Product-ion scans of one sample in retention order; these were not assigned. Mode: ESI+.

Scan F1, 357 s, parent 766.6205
147.0785: 0.80, 247.1990: 0.59
288.9210: 0.77, 291.2354: 1.00
301.2256: 0.65, 333.2030: 0.61
363.1885: 0.62, 365.2244: 0.64
379.2120: 0.57, 419.1667: 0.61
424.2223: 0.81, 499.1692: 0.67
545.2388: 0.61, 572.7690: 0.61
643.2906: 0.58, 647.7404: 0.57
650.6613: 0.68, 694.2089: 0.58
695.7305: 0.61, 696.2607: 0.74
728.6801: 0.58, 749.4618: 0.57

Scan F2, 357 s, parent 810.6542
131.0641: 0.77, 254.8105: 0.75
262.9342: 0.77, 291.2033: 0.81
291.2334: 0.74, 366.2901: 1.00
371.2433: 0.75, 384.1852: 0.81
479.3513: 0.77, 531.9735: 0.89
541.2263: 0.89, 630.3730: 0.75
642.8465: 0.77, 643.2957: 0.77
647.1530: 0.72, 663.0870: 0.79
683.1573: 0.91, 688.0767: 0.72
692.1234: 0.79, 739.7081: 0.83
773.5163: 0.94, 779.5004: 0.94

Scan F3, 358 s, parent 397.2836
109.1156: 0.39, 119.0817: 0.44
159.0857: 0.49, 170.1253: 0.41
175.0248: 0.42, 186.0844: 0.41
271.1234: 0.54, 279.1984: 0.49
292.9348: 0.37, 317.1476: 0.75
318.2153: 0.41, 321.2256: 0.44
355.3461: 0.54, 358.1693: 0.45
389.7055: 0.46, 394.2267: 0.65
394.3275: 0.40, 394.7310: 0.46
395.2769: 0.36, 395.3304: 1.00

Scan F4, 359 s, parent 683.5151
170.0915: 0.97, 171.0636: 0.71
191.0969: 0.82, 273.1490: 0.69
321.1973: 0.74, 347.1663: 0.98
350.9104: 1.00, 404.6942: 0.71
439.2372: 0.73, 545.6015: 0.76
560.2258: 0.77, 571.1161: 0.77
571.7741: 0.84, 578.1785: 0.73
588.7113: 0.81, 592.7504: 0.90
595.7730: 0.87, 597.3428: 1.00
597.9708: 0.77, 599.2417: 0.82
606.2436: 0.87, 613.4390: 0.87

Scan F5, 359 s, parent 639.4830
140.0774: 0.51, 185.0703: 0.45
186.0789: 0.42, 199.0934: 1.00
213.1080: 0.52, 216.0982: 0.44
216.9270: 0.41, 243.1138: 0.43
319.2172: 0.50, 355.0160: 0.47
374.8992: 0.44, 376.1960: 0.43
389.1712: 0.52, 500.1080: 0.47
528.8202: 0.48, 552.9058: 0.52
553.2850: 0.50, 560.7582: 0.44
563.1266: 0.51, 567.9116: 0.49
568.8273: 0.44, 576.8346: 0.76

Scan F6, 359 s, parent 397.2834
98.9980: 0.60, 101.0021: 0.81
158.9702: 0.76, 189.0362: 0.54
191.0804: 0.58, 221.1169: 1.00
223.0759: 0.51, 236.0074: 0.58
239.2441: 0.61, 252.8953: 0.69
262.9214: 0.62, 287.1422: 0.93
295.2146: 0.69, 318.1584: 0.60
318.2294: 0.61, 319.2172: 0.64
379.2393: 0.75, 394.2339: 0.76
394.3264: 0.60, 394.7427: 0.61
395.1905: 0.72, 395.2824: 0.69

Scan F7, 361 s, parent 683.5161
126.1017: 0.46, 132.9416: 0.51
171.0663: 0.47, 175.0986: 0.48
184.1065: 0.53, 196.9406: 0.59
199.0971: 0.53, 200.0925: 0.51
201.0508: 0.48, 216.0896: 0.50
243.1449: 0.52, 246.1083: 0.50
279.1652: 0.47, 310.1616: 0.52
491.1845: 0.48, 522.3550: 0.50
540.0975: 0.51, 597.3251: 1.00
635.7567: 0.62, 672.5509: 0.59
680.4871: 0.61, 681.5858: 0.62

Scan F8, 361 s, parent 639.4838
169.0859: 0.63, 186.0980: 0.56
223.0938: 0.67, 232.9295: 0.59
243.1139: 0.93, 259.0760: 0.60
279.1552: 0.60, 287.1467: 0.71
297.1774: 0.67, 307.1720: 0.71
326.1674: 0.60, 363.8795: 0.65
371.1725: 0.76, 455.3284: 0.65
492.8179: 0.75, 518.4413: 0.72
538.4106: 0.57, 549.8404: 0.65
559.1666: 0.84, 611.1689: 0.73
637.4103: 1.00, 637.4690: 0.69

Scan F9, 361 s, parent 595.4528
155.0748: 0.78, 173.1473: 0.78
194.9375: 0.64, 198.9034: 0.58
259.1273: 0.70, 273.1524: 0.56
284.8670: 0.59, 285.0551: 0.51
302.1454: 0.58, 319.2138: 0.51
375.2004: 0.56, 423.3212: 0.56
439.1498: 0.63, 445.1300: 0.51
469.2439: 1.00, 477.5102: 0.81
478.0540: 0.54, 490.8273: 0.84
509.7187: 0.54, 520.7596: 0.77
532.7683: 0.53, 570.1954: 0.51

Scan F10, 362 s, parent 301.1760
113.0229: 0.69, 129.0643: 0.64
140.8296: 0.75, 155.0869: 0.61
157.0786: 0.69, 187.1498: 0.69
192.1849: 0.64, 209.0959: 0.69
218.9510: 0.64, 223.1737: 0.60
233.1296: 0.64, 238.1429: 0.79
245.0751: 0.80, 248.1290: 0.63
257.9460: 0.60, 258.2744: 1.00
259.1300: 0.68, 261.0591: 0.81
267.2014: 0.69, 276.9395: 0.63
281.1299: 0.61, 285.2126: 0.67

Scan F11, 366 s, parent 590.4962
113.0546: 0.40, 133.0846: 0.52
142.0603: 0.39, 177.1080: 0.37
187.1418: 0.40, 205.1573: 0.49
222.1015: 0.41, 247.2034: 0.58
274.8615: 0.47, 279.1577: 0.35
290.8990: 0.38, 323.1471: 0.35
392.4557: 0.35, 415.0159: 0.49
427.2259: 0.43, 475.7275: 0.47
508.7518: 0.54, 512.4349: 0.41
519.9865: 0.36, 528.1373: 0.45
544.8614: 0.37, 573.3935: 1.00

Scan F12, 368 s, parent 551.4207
95.0439: 0.53, 139.0707: 0.53
156.0748: 0.60, 171.0632: 0.69
186.0859: 0.96, 215.0866: 0.80
272.1624: 0.53, 314.6635: 0.60
333.8784: 0.56, 336.8853: 0.60
353.0379: 0.53, 395.1967: 0.55
419.3573: 0.66, 421.3772: 0.69
426.2447: 0.48, 436.2714: 0.51
465.2462: 1.00, 466.2565: 1.00
474.0706: 0.60, 502.5399: 0.51
515.3178: 0.55, 549.3466: 0.60

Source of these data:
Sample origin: Cyanobacteria
MS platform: maXis
Preparation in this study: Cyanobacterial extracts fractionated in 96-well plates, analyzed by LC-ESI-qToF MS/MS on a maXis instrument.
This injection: method: LC-ESI-qToF MS/MS, maXis
Data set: Cyanobacteria
MassIVE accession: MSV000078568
